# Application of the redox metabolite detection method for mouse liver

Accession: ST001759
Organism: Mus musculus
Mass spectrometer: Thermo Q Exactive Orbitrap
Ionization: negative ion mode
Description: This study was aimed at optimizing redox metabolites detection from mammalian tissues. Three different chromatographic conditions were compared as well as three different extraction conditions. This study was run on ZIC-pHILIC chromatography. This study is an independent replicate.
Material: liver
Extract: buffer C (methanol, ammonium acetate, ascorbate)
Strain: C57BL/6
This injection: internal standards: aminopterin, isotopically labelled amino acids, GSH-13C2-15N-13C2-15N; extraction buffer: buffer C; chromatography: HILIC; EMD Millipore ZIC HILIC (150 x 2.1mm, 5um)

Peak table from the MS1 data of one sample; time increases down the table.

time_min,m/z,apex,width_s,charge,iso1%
10.31,260.089,3.9e4,24,-,-
10.31,228.997,3.4e4,15,-,-
10.31,171.041,3.0e4,13,-,-
10.31,253.050,2.8e4,10,-,-
10.31,246.977,2.4e4,13,-,-
10.31,229.083,2.3e4,14,-,-
10.31,201.113,2.1e4,15,-,-
10.33,294.994,4.7e4,25,-,-
10.35,539.067,5.5e4,11,-,-
10.35,93.001,3.1e4,37,-,-
10.35,382.551,3.0e4,18,-,-
10.35,442.962,2.6e4,6,-,-
10.35,114.020,2.4e4,39,-,-
10.35,415.146,2.3e4,11,-,-
10.35,183.103,2.3e4,18,-,-
10.37,561.050,2.7e4,10,-,-
10.39,173.016,2.0e5,15,-,-
10.39,368.056,1.2e5,21,-,-
10.39,267.074,9.0e4,12,-,-
10.39,156.943,8.2e4,20,-,-
10.39,122.968,5.5e4,20,-,-
10.39,231.028,5.2e4,14,-,-
10.39,188.940,4.2e4,13,-,-
10.39,198.954,4.1e4,18,-,-
10.39,140.978,3.8e4,15,-,-
10.39,228.932,3.6e4,9,-,-
10.39,116.960,3.5e4,95,-,-
10.39,86.000,3.4e4,15,-,-
10.39,297.107,3.3e4,11,-,-
10.39,96.985,3.0e4,83,-,-
10.39,407.045,2.9e4,11,-,-
10.39,159.066,2.7e4,15,-,-
10.39,695.090,2.7e4,9,-,-
10.39,177.041,2.7e4,15,-,-
10.39,341.073,2.7e4,8,-,-
10.39,74.994,2.7e4,20,-,-
10.39,239.140,2.5e4,18,-,-
10.39,424.980,2.2e4,8,-,-
10.39,412.986,2.2e4,7,-,-
10.41,391.004,6.8e4,10,-,-
10.41,239.034,3.9e4,15,-,-
10.41,233.078,2.9e4,20,-,-
10.41,380.047,2.4e4,13,-,-
10.42,177.029,6.8e4,15,-,-
10.42,103.004,6.6e4,65,-,-
10.42,222.915,4.2e4,20,-,-
10.42,232.925,3.4e4,21,-,-
10.42,297.009,3.0e4,9,-,-
10.42,215.017,2.3e4,9,-,-
10.42,180.958,2.1e4,9,-,-
10.42,172.025,2.1e4,18,-,-
10.44,371.084,2.7e4,10,-,-
10.46,309.047,1.1e5,6,-,-
10.46,286.060,7.9e4,4,-,-
10.46,369.068,7.5e4,7,-,-
10.46,340.125,7.4e4,8,-,-
10.46,351.057,5.2e4,4,-,-
10.46,253.002,3.8e4,8,-,-
10.46,278.999,2.4e4,7,-,-
10.46,346.987,2.4e4,18,-,-
10.46,290.100,2.1e4,10,-,-
10.50,236.988,7.9e4,11,-,-
10.50,154.996,4.5e4,18,-,-
10.50,467.000,3.2e4,5,-,-
10.50,224.916,3.1e4,10,-,-
10.50,230.015,2.2e4,14,-,-
10.50,219.062,2.2e4,13,-,-
10.50,314.966,2.2e4,6,-,-
10.52,312.995,8.5e4,18,-,-
10.53,445.017,8.8e4,9,-,-
10.53,288.997,4.1e4,12,-,-
10.53,254.876,3.1e4,8,-,-
10.53,154.087,2.9e4,37,-,-
10.53,127.004,2.6e4,31,-,-
10.53,86.025,2.3e4,35,-,-
10.53,309.174,2.1e4,13,-,-
10.55,259.971,6.7e4,10,-,-
10.57,333.027,1.4e5,13,-,-
10.57,113.024,1.4e5,18,-,-
10.57,351.038,1.1e5,14,1,18
10.57,420.022,1.0e5,11,-,-
10.57,237.989,9.5e4,12,-,-
10.57,337.078,7.1e4,14,1,15
10.57,177.004,6.8e4,13,-,-
10.57,334.047,6.5e4,12,-,-
10.57,326.989,6.1e4,9,-,-
10.57,357.948,5.6e4,10,-,-
10.57,332.031,5.5e4,9,-,-
10.57,319.012,5.0e4,9,-,-
10.57,308.992,3.8e4,12,-,-
10.57,162.958,3.8e4,59,-,-
10.57,136.950,3.7e4,22,-,-
10.57,298.998,3.1e4,8,-,-
10.57,116.035,2.9e4,50,-,-
10.57,151.077,2.9e4,61,-,-
10.57,392.052,2.7e4,8,-,-
10.57,314.958,2.5e4,10,-,-
10.57,336.047,2.3e4,9,-,-
10.57,442.004,2.3e4,8,-,-
10.57,410.972,2.3e4,17,-,-
10.57,498.940,2.2e4,13,-,-
10.57,477.907,2.2e4,7,-,-
10.57,125.061,2.1e4,37,-,-
10.59,286.060,9.5e4,6,-,-
10.59,395.064,8.0e4,11,-,-
10.59,375.038,7.0e4,4,-,-
10.59,393.049,6.8e4,14,1,9
10.59,435.055,2.9e4,11,-,-
10.59,261.007,2.2e4,11,-,-
10.59,377.054,2.2e4,4,-,-
10.61,133.009,1.4e5,11,-,-
10.61,133.019,1.3e5,18,-,-
10.61,309.047,1.0e5,5,-,-
10.61,316.036,8.4e4,5,-,-
10.61,133.021,6.6e4,15,-,-
10.61,291.012,5.7e4,13,-,-
10.61,268.983,5.7e4,11,-,-
10.61,332.063,5.0e4,10,-,-
10.61,228.028,4.9e4,16,-,-
10.61,337.059,4.9e4,4,-,-
10.61,273.002,4.0e4,8,-,-
10.61,361.022,3.8e4,8,-,-
10.61,421.006,3.4e4,9,-,-
10.61,330.871,3.2e4,17,-,-
10.61,350.042,3.1e4,12,-,-
10.61,133.023,3.0e4,9,-,-
10.61,226.039,3.0e4,28,-,-
10.61,200.986,2.6e4,9,-,-
10.61,96.009,2.4e4,35,-,-
10.61,611.148,2.1e4,7,-,-
10.63,274.025,1.0e5,11,1,11
10.63,298.024,3.7e4,19,-,-
10.63,330.880,2.1e4,15,-,-
10.64,254.913,1.9e5,13,-,-
10.64,292.924,1.8e5,10,-,-
10.64,334.880,1.6e5,11,-,-
10.64,378.982,1.3e5,14,-,-
10.64,434.865,1.3e5,13,-,-
10.64,453.066,1.3e5,12,1,15
10.64,336.888,1.2e5,16,-,-
10.64,476.959,9.7e4,14,-,-
10.64,236.903,9.4e4,13,-,-
10.64,152.927,9.2e4,28,-,-
10.64,601.139,9.0e4,19,-,-
10.64,532.842,8.0e4,12,-,-
10.64,519.053,7.5e4,9,-,-
10.64,414.847,7.4e4,7,-,-
10.64,158.925,7.0e4,13,-,-
10.64,252.973,6.9e4,13,-,-
10.64,280.013,6.7e4,14,-,-
10.64,512.823,5.9e4,8,-,-
10.64,412.870,5.4e4,7,-,-
10.64,96.966,5.3e4,13,-,-
10.64,98.974,5.2e4,22,-,-
10.64,238.977,4.2e4,10,-,-
10.64,554.825,4.2e4,10,-,-
10.64,652.803,3.8e4,8,-,-
10.64,534.804,3.7e4,11,-,-
10.64,220.900,3.6e4,18,-,-
10.64,436.828,3.6e4,12,-,-
10.64,596.919,3.4e4,13,-,-
10.64,214.883,3.2e4,15,-,-
10.64,630.821,3.1e4,8,-,-
10.64,416.967,3.0e4,13,-,-
10.64,428.848,3.0e4,11,-,-
10.64,423.162,3.0e4,7,-,-
10.64,230.991,2.8e4,9,-,-
10.64,526.824,2.7e4,12,-,-
10.64,296.895,2.7e4,8,-,-
10.64,646.785,2.6e4,9,-,-
10.64,476.048,2.5e4,10,-,-
10.64,548.807,2.5e4,10,-,-
10.64,464.991,2.3e4,7,-,-
10.64,475.048,2.2e4,17,-,-
10.64,267.039,2.2e4,10,-,-
10.64,478.922,2.2e4,7,-,-
10.64,232.902,2.2e4,19,-,-
10.64,108.046,2.1e4,15,-,-
10.66,574.938,3.4e4,13,-,-
10.66,272.947,2.3e4,13,-,-
10.68,184.961,1.3e5,363,-,-
10.68,118.952,1.2e5,35,-,-
10.68,411.060,1.0e5,11,1,17
10.68,136.962,6.7e4,39,-,-
10.68,168.991,6.6e4,13,-,-
10.68,276.025,4.1e4,12,-,-
10.68,187.061,3.1e4,22,-,-
10.68,454.839,3.1e4,14,-,-
10.68,232.894,2.9e4,18,-,-
10.68,668.770,2.4e4,9,-,-
10.68,159.103,2.3e4,9,-,-
10.68,388.943,2.1e4,13,-,-
10.68,305.032,2.1e4,7,-,-
10.70,391.033,1.7e5,7,-,-
10.70,425.039,1.6e5,11,-,-
10.70,408.047,8.5e4,11,-,-
10.70,286.060,5.9e4,7,-,-
10.70,475.030,3.6e4,9,-,-
10.70,424.042,2.6e4,14,-,-
10.72,348.026,1.7e5,10,-,-
